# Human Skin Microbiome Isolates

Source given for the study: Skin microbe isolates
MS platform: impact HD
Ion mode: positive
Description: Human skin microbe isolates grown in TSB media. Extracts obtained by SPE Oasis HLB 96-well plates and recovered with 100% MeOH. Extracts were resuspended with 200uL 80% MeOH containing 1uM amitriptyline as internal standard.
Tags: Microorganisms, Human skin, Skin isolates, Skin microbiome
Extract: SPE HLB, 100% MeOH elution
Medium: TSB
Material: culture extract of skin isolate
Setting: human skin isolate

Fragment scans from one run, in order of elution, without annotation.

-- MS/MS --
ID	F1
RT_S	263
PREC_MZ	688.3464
M/Z,Intensity
116.043,94
183.128,602
184.132,76
211.126,574
212.130,85
229.138,82
250.046,73
268.058,333
326.197,174
335.140,999
336.144,204
363.136,601
364.139,175
460.193,114

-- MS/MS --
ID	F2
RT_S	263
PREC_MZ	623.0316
M/Z,Intensity
289.930,64
331.943,90
351.951,78
393.963,215
413.971,126
415.967,139
455.983,182
457.978,63
475.989,187
477.985,351
540.003,999
541.006,103
558.015,349
623.031,916

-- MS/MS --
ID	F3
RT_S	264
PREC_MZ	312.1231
M/Z,Intensity
167.038,544
168.040,70
185.050,999
186.053,107
195.036,92
213.048,260
248.103,151
266.115,514
267.120,51

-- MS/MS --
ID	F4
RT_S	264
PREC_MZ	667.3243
M/Z,Intensity
264.099,992
265.103,182
292.096,999
293.098,213

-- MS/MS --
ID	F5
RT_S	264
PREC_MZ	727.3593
M/Z,Intensity
116.043,82
130.975,79
150.985,72
183.128,390
211.127,562
212.131,82
307.072,112
326.197,287
374.153,999
375.156,234
402.151,467
403.151,122
499.208,101
622.030,96

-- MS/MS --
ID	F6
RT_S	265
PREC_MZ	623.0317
M/Z,Intensity
289.931,76
331.945,145
351.952,88
393.964,239
413.970,155
415.965,146
455.982,198
457.977,69
475.989,240
477.985,363
540.004,999
541.007,99
558.015,339
623.032,849

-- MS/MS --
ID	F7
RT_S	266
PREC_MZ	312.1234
M/Z,Intensity
167.038,499
168.040,59
185.050,999
186.054,76
195.036,73
213.047,326
248.103,148
266.114,513
267.117,46
268.082,107

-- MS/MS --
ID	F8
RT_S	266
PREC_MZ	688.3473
M/Z,Intensity
130.973,135
148.988,109
150.986,95
168.994,89
183.128,829
184.132,113
211.127,518
229.137,132
263.127,119
268.056,346
326.194,301
335.139,999
336.141,115
363.136,496

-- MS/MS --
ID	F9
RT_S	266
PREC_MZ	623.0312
M/Z,Intensity
269.924,56
289.932,74
331.944,118
351.950,93
393.964,249
413.970,164
415.966,140
455.983,227
475.990,249
477.985,405
540.004,999
541.005,90
558.015,293
623.032,858

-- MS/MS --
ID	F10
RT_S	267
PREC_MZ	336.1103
M/Z,Intensity
130.975,80
136.049,30
148.987,108
261.079,33
308.080,73
336.111,999

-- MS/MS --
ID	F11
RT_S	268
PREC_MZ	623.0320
M/Z,Intensity
289.931,85
331.944,126
351.951,108
393.964,250
413.972,167
415.966,157
455.983,217
457.979,62
475.990,252
477.986,406
540.004,999
541.006,108
558.014,338
623.032,893

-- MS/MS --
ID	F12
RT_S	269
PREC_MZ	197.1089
M/Z,Intensity
70.030,399
72.046,205
97.011,65
98.029,699
100.045,154
111.997,58
124.084,512
126.052,58
141.113,195
153.042,93
154.051,999
155.054,89
169.112,211
197.109,418

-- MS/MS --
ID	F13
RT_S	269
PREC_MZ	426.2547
M/Z,Intensity
130.975,262
134.971,69
148.988,197
150.989,75
155.058,88
184.967,87
215.125,80
223.033,177
229.196,85
280.128,167
281.135,127
285.229,999
286.233,313
393.966,68

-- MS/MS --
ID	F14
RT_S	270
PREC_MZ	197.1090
M/Z,Intensity
70.029,402
72.046,115
92.987,74
98.029,371
100.045,105
124.084,448
141.113,113
146.998,60
153.041,141
154.049,999
155.055,167
169.110,260
180.081,60
197.108,527

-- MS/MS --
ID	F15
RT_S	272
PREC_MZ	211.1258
M/Z,Intensity
70.030,728
86.064,245
98.029,654
114.061,371
127.057,125
130.975,171
138.101,612
148.986,136
153.042,143
154.049,999
155.132,157
183.129,516
194.098,137
211.125,910

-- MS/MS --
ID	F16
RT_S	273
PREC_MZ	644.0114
M/Z,Intensity
119.058,61
150.983,44
227.111,64
229.137,44
263.065,51
437.188,999
438.190,239
453.169,69
454.176,41
471.185,42
641.287,48
642.288,46
644.011,280

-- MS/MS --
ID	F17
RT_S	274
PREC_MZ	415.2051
M/Z,Intensity
91.022,54
107.056,124
119.057,999
120.061,110
135.055,123

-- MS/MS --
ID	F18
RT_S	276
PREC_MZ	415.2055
M/Z,Intensity
91.021,55
107.056,75
119.058,999
120.061,130
135.056,139

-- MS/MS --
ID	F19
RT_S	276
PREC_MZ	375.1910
M/Z,Intensity
154.992,45
179.032,61
195.063,56
211.060,184
302.122,66
319.126,92
343.163,650
344.167,171
345.166,41
358.187,999
359.191,253
360.188,54
375.191,971

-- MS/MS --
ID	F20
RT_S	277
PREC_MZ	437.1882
M/Z,Intensity
130.975,40
148.989,42
152.036,20
299.245,102
303.108,49
397.173,421
398.177,75
399.169,23
415.183,109
416.189,21
437.188,999

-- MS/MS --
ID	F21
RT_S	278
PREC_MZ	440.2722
M/Z,Intensity
95.054,46
243.217,62
268.250,54
299.246,999
300.250,181
397.174,128

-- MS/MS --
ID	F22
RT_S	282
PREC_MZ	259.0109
M/Z,Intensity
98.944,123
100.962,49
112.962,104
116.959,41
130.975,999
148.988,563
154.922,54
166.956,74
167.001,237
223.030,76

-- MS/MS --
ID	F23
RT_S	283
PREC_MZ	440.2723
M/Z,Intensity
109.073,45
154.987,65
268.251,146
269.253,46
299.246,999
300.249,208
437.188,59

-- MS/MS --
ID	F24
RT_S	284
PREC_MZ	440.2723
M/Z,Intensity
109.072,46
154.987,65
268.248,198
299.246,999
300.250,252
437.187,54

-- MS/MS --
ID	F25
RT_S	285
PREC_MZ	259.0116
M/Z,Intensity
98.944,128
112.961,193
118.976,53
130.975,999
131.979,82
148.987,847
155.036,55
167.000,456
185.014,45
202.981,86
223.031,81

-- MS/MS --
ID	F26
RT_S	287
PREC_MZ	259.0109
M/Z,Intensity
86.941,41
98.945,83
100.962,72
112.961,207
116.957,42
130.975,999
148.988,606
166.956,138
167.001,382
184.968,61
223.030,72

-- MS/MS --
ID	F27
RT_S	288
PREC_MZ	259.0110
M/Z,Intensity
98.944,87
107.018,55
112.961,115
130.975,999
148.987,730
166.953,65
167.001,229

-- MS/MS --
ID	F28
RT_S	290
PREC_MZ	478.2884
M/Z,Intensity
81.034,50
95.055,50
109.071,60
120.055,69
137.107,51
147.092,46
148.987,94
154.987,49
176.985,68
306.265,154
307.275,124
337.209,48
337.264,999
338.266,133

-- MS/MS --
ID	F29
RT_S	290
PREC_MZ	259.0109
M/Z,Intensity
98.944,82
100.960,141
112.960,85
118.972,68
130.975,999
148.988,530
149.995,65
166.954,154
167.000,405
168.953,50
184.968,103

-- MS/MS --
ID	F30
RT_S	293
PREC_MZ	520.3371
M/Z,Intensity
86.063,54
104.077,222
124.972,55
184.053,999
185.056,70
520.336,107

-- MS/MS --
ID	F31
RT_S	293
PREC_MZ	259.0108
M/Z,Intensity
98.945,46
100.962,60
112.962,100
130.975,999
132.975,45
148.988,428
166.957,50
167.001,212

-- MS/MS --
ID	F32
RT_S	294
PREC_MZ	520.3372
M/Z,Intensity
86.064,68
104.077,259
124.973,76
184.053,999
185.056,95
502.328,53
520.335,109

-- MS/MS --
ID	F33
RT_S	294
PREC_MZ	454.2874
M/Z,Intensity
81.036,47
84.011,47
130.975,261
148.988,100
166.954,69
167.001,60
184.968,141
223.031,93
255.216,168
256.222,79
282.267,204
313.261,999
314.267,151

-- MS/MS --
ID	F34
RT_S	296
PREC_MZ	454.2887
M/Z,Intensity
130.976,163
148.989,212
166.956,90
166.998,54
184.968,102
205.020,67
223.030,131
282.265,115
283.272,63
313.263,999
314.267,422
315.279,64

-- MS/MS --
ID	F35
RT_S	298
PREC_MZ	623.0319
M/Z,Intensity
289.931,97
331.943,130
351.950,92
393.963,222
413.971,142
415.966,161
455.982,211
457.980,61
475.990,260
477.985,367
540.004,999
541.007,110
558.015,301
623.032,874

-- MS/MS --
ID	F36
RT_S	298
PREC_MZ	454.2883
M/Z,Intensity
130.975,78
148.987,40
223.033,47
282.266,162
313.263,999
314.265,263

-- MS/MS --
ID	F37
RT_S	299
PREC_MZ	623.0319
M/Z,Intensity
289.931,55
331.944,115
351.952,90
393.964,229
413.971,151
415.967,130
455.983,217
457.980,73
475.990,237
477.986,401
540.004,999
541.007,94
558.017,348
623.032,931

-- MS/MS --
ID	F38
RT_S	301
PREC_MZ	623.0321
M/Z,Intensity
289.930,68
331.944,121
351.953,80
393.963,223
413.971,151
415.967,137
455.982,188
457.978,57
475.990,249
477.985,367
540.004,999
541.007,74
558.014,330
623.032,839

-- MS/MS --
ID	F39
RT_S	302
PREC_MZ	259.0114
M/Z,Intensity
112.963,102
130.975,999
148.988,838
166.953,54
167.000,371
184.968,88
223.036,67

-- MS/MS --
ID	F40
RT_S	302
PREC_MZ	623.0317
M/Z,Intensity
289.931,76
331.944,113
351.951,97
393.964,237
413.971,147
415.967,147
455.983,202
457.980,80
475.990,218
477.985,412
540.004,999
541.006,91
558.015,322
623.032,875

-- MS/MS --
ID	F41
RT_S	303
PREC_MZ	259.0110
M/Z,Intensity
98.946,77
107.018,85
112.964,163
120.054,51
130.974,999
134.972,69
148.988,775
166.956,98
167.000,255
184.968,82
223.030,63

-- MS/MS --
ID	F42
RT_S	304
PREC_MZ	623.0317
M/Z,Intensity
289.930,73
331.944,149
351.951,83
393.963,255
413.970,165
415.967,147
455.982,224
457.979,78
475.990,221
477.985,399
540.004,999
541.007,94
558.015,335
623.032,857

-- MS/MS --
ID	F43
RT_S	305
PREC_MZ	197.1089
M/Z,Intensity
70.029,344
72.047,92
92.989,60
98.029,469
111.998,99
124.084,510
137.044,84
141.112,243
153.042,119
154.049,999
155.053,86
169.111,425
180.078,109
197.110,326

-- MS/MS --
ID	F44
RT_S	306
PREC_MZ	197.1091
M/Z,Intensity
70.029,375
72.046,209
98.029,378
100.045,99
111.996,63
124.085,322
141.114,89
153.039,65
154.049,999
155.051,59
169.110,367
180.080,113
195.094,70
197.109,389

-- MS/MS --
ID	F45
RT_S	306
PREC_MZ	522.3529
M/Z,Intensity
104.077,149
124.972,71
184.053,999
185.056,51
522.354,102

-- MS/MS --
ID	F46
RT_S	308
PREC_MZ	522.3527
M/Z,Intensity
86.064,122
104.077,189
124.972,55
130.975,64
184.052,999
185.055,77
522.352,137

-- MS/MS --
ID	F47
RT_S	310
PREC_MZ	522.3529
M/Z,Intensity
104.077,279
124.973,54
130.977,40
184.053,999
185.057,78
504.341,42
522.353,102

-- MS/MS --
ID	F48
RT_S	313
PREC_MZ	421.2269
M/Z,Intensity
130.976,666
146.956,418
148.986,455
166.999,157
203.025,201
221.039,171
223.042,113
321.132,792
322.132,102
331.942,129
393.959,97
415.968,115
419.175,153
421.227,999

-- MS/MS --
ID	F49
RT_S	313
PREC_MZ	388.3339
M/Z,Intensity
88.043,54
114.062,89
115.009,56
130.974,124
132.075,515
150.089,120
176.986,55
283.251,999
284.256,130

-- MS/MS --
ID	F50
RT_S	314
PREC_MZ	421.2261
M/Z,Intensity
98.944,228
100.960,137
112.961,152
130.974,836
146.956,656
148.988,556
166.998,137
221.037,378
321.135,748
322.136,131
329.942,193
415.970,132
419.169,230
421.228,999

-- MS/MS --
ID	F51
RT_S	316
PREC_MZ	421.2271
M/Z,Intensity
98.945,110
100.958,100
116.957,101
130.975,999
134.968,88
148.987,741
167.002,325
211.126,189
333.943,95
362.261,301
393.960,135
419.190,87
421.226,188

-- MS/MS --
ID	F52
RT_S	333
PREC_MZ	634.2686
M/Z,Intensity
95.054,48
142.916,55
204.011,259
211.131,58
311.283,999
312.287,321
313.288,57
368.344,146
369.350,74
449.184,52
510.282,315
511.279,69
634.266,259

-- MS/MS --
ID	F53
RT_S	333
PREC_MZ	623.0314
M/Z,Intensity
289.933,66
331.945,150
351.952,95
393.964,254
413.971,152
415.966,162
455.983,221
457.979,57
475.990,254
477.985,392
540.004,999
541.007,96
558.015,345
623.032,856

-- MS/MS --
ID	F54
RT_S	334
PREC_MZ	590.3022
M/Z,Intensity
311.283,999
312.288,305
313.291,43
510.337,75
547.282,50

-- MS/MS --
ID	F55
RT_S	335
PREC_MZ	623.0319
M/Z,Intensity
289.931,69
331.944,124
351.951,77
393.964,233
413.971,176
415.967,147
455.983,194
457.978,82
475.989,227
477.985,381
540.004,999
541.007,93
558.015,306
623.032,852

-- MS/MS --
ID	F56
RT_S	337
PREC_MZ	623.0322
M/Z,Intensity
289.930,63
331.944,113
351.951,89
393.965,233
413.970,155
415.965,156
455.983,200
457.978,72
475.990,227
477.985,383
540.004,999
541.006,86
558.015,321
623.032,863

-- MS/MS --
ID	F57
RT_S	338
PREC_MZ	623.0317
M/Z,Intensity
289.931,95
331.944,133
351.951,81
393.964,250
413.970,130
415.967,151
455.983,226
457.978,72
475.990,255
477.986,399
540.004,999
541.008,101
558.015,329
623.032,852

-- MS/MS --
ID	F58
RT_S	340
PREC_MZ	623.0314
M/Z,Intensity
289.931,63
331.944,154
351.951,120
393.964,252
413.971,143
415.967,164
455.982,225
457.978,65
475.989,232
477.985,413
540.004,999
541.006,91
558.014,327
623.031,928

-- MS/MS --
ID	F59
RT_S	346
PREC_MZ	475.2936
M/Z,Intensity
251.032,999
252.036,204
307.099,998
308.101,194
363.163,615
364.168,222
473.306,44

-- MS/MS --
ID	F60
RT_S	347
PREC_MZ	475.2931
M/Z,Intensity
251.033,999
252.037,126
253.041,52
307.098,877
308.099,271
309.114,68
363.164,905
364.168,324
419.229,71

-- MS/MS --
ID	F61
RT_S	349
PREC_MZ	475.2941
M/Z,Intensity
251.032,985
252.032,92
307.098,999
308.102,250
363.163,845
364.169,183
419.227,80

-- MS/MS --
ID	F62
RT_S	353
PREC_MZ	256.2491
M/Z,Intensity
88.043,112
95.053,62
102.061,150
103.066,47
130.094,56
256.247,999

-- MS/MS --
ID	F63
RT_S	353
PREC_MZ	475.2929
M/Z,Intensity
251.032,999
252.036,139
307.098,981
308.103,201
363.163,699
364.169,162

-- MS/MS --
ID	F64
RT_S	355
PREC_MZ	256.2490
M/Z,Intensity
88.044,53
102.060,129
116.078,46
130.974,81
256.249,999

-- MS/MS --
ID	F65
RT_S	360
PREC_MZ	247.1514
M/Z,Intensity
98.029,86
107.029,58
120.053,221
124.060,999
148.062,399
153.043,56
154.050,187
165.089,79
172.089,55
189.093,71
245.111,91

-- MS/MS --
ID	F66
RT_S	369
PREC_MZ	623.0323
M/Z,Intensity
289.930,70
331.943,120
351.951,99
393.963,252
413.970,134
415.967,152
455.982,213
457.977,61
475.992,203
477.986,397
540.004,999
541.007,80
558.014,324
623.032,799

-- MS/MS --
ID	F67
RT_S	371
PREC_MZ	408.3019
M/Z,Intensity
80.984,206
93.995,281
108.013,83
136.049,127
150.064,202
164.079,137
178.099,364
192.115,116
206.135,177
248.146,125
250.162,999
251.167,181
266.159,253
267.160,70

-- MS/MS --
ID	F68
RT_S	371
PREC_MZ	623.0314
M/Z,Intensity
289.930,46
331.943,113
351.951,69
393.964,210
413.971,141
415.966,124
455.983,191
457.979,68
475.989,219
477.985,368
540.005,999
541.009,94
558.016,319
623.032,899

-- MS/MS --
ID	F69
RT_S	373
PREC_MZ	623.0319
M/Z,Intensity
289.931,69
331.943,145
351.949,85
393.963,224
413.971,139
415.967,129
455.982,211
457.981,51
475.989,239
477.985,386
540.004,999
541.007,92
558.014,320
623.031,801

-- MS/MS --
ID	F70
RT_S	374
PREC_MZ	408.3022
M/Z,Intensity
80.985,236
93.995,284
136.049,78
150.064,251
164.082,270
178.099,414
179.102,72
192.118,139
206.132,242
221.157,74
248.147,75
250.163,999
251.167,258
266.158,199

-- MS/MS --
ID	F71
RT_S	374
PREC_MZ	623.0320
M/Z,Intensity
289.931,59
331.944,108
351.952,81
393.964,209
413.970,126
415.966,146
455.983,186
457.979,64
475.990,205
477.986,366
540.004,999
541.006,89
558.015,274
623.032,895

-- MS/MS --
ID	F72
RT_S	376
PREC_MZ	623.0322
M/Z,Intensity
289.932,68
331.943,121
351.951,86
393.964,205
413.970,147
415.965,119
455.983,195
457.978,77
475.990,230
477.986,397
540.004,999
541.005,89
558.017,316
623.031,837

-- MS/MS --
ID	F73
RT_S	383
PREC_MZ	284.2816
M/Z,Intensity
88.043,126
102.061,102
200.184,35
282.267,45
284.282,999

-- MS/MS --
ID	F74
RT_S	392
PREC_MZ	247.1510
M/Z,Intensity
107.031,90
120.053,189
124.059,999
148.062,185
154.051,126
165.092,68

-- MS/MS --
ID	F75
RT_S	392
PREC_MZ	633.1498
M/Z,Intensity
223.045,37
225.026,27
225.049,27
227.022,35
285.007,19
286.996,22
299.044,27
301.047,32
356.060,38
357.060,47
358.051,21
361.020,45
371.089,18
633.149,999

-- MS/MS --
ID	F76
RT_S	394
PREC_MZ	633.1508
M/Z,Intensity
223.047,39
224.047,23
225.045,38
284.995,32
285.998,22
286.994,37
299.049,40
301.048,34
355.062,36
356.061,43
357.058,62
358.060,28
361.018,19
633.151,999

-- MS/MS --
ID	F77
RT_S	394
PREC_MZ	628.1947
M/Z,Intensity
223.047,451
224.049,124
225.027,327
266.985,128
281.037,98
284.996,387
299.050,507
301.047,92
303.009,92
355.061,999
356.062,383
357.060,166
359.020,263
371.091,101

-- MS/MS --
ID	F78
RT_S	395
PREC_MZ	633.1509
M/Z,Intensity
223.045,42
224.047,26
225.043,41
282.039,25
284.997,29
286.996,24
299.051,49
300.051,25
301.049,43
355.064,24
356.059,49
357.062,74
361.019,31
633.150,999

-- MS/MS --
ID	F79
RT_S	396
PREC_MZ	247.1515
M/Z,Intensity
107.031,57
120.054,99
124.059,999
125.063,77
148.063,240
154.050,99
165.092,102

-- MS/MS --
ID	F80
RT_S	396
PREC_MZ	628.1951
M/Z,Intensity
73.012,139
223.046,632
225.027,353
266.986,176
281.037,159
284.996,429
299.050,583
300.049,175
355.061,999
356.062,458
357.059,196
359.020,198
371.090,177
625.037,140

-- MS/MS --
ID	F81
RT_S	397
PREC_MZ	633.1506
M/Z,Intensity
73.011,32
223.047,72
225.040,57
227.023,33
284.997,76
286.992,37
299.050,51
300.052,37
301.049,49
355.060,76
356.063,47
357.059,100
358.057,40
633.148,999

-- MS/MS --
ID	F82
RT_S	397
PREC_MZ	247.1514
M/Z,Intensity
83.026,52
98.028,51
107.030,53
120.053,92
124.060,999
148.062,303
154.051,166
165.091,120
189.093,48

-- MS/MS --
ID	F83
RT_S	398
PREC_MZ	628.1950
M/Z,Intensity
223.047,715
225.028,400
284.997,663
285.999,191
299.050,999
300.050,296
301.047,163
355.062,974
356.062,545
357.057,246
359.020,319
371.089,290
373.075,251
625.037,352

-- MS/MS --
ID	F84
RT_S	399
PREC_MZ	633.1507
M/Z,Intensity
223.048,58
300.050,55
355.063,76
357.052,73
633.148,999

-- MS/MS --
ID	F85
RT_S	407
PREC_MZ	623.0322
M/Z,Intensity
289.931,65
331.944,105
351.950,73
393.964,210
413.970,138
415.965,131
455.983,177
457.978,58
475.991,201
477.985,369
540.004,999
541.006,87
558.015,317
623.032,954

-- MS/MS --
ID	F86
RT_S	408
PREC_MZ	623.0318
M/Z,Intensity
289.931,74
331.943,133
351.951,87
353.947,55
393.964,229
413.971,152
415.966,132
455.983,203
475.990,247
477.985,367
540.004,999
541.008,98
558.015,307
623.032,911

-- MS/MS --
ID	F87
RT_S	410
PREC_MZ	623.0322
M/Z,Intensity
289.931,75
290.915,57
331.944,143
351.950,100
393.963,284
413.970,150
415.966,140
455.984,203
475.989,227
477.986,397
540.004,999
541.005,95
558.015,327
623.031,844

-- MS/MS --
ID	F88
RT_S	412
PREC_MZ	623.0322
M/Z,Intensity
289.930,72
331.943,127
351.951,97
353.947,52
393.963,212
413.971,151
415.966,139
455.982,198
475.990,231
477.986,387
540.004,999
541.006,96
558.015,321
623.031,879

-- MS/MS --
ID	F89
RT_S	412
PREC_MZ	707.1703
M/Z,Intensity
223.045,35
224.049,22
225.034,32
284.995,35
299.048,32
300.046,29
301.046,32
355.058,77
356.063,35
357.061,80
360.016,25
361.019,31
431.082,34
707.171,999

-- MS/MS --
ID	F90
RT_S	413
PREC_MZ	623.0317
M/Z,Intensity
289.931,79
331.944,124
351.951,106
353.947,55
393.964,240
413.971,143
415.966,141
455.983,189
475.991,234
477.986,370
540.005,999
541.007,79
558.015,323
623.032,787

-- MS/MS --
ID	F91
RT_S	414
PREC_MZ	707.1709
M/Z,Intensity
225.045,34
284.995,34
299.049,27
300.050,32
301.050,30
355.061,58
356.061,59
357.060,91
358.059,24
359.019,31
360.020,30
361.018,34
373.090,23
707.171,999
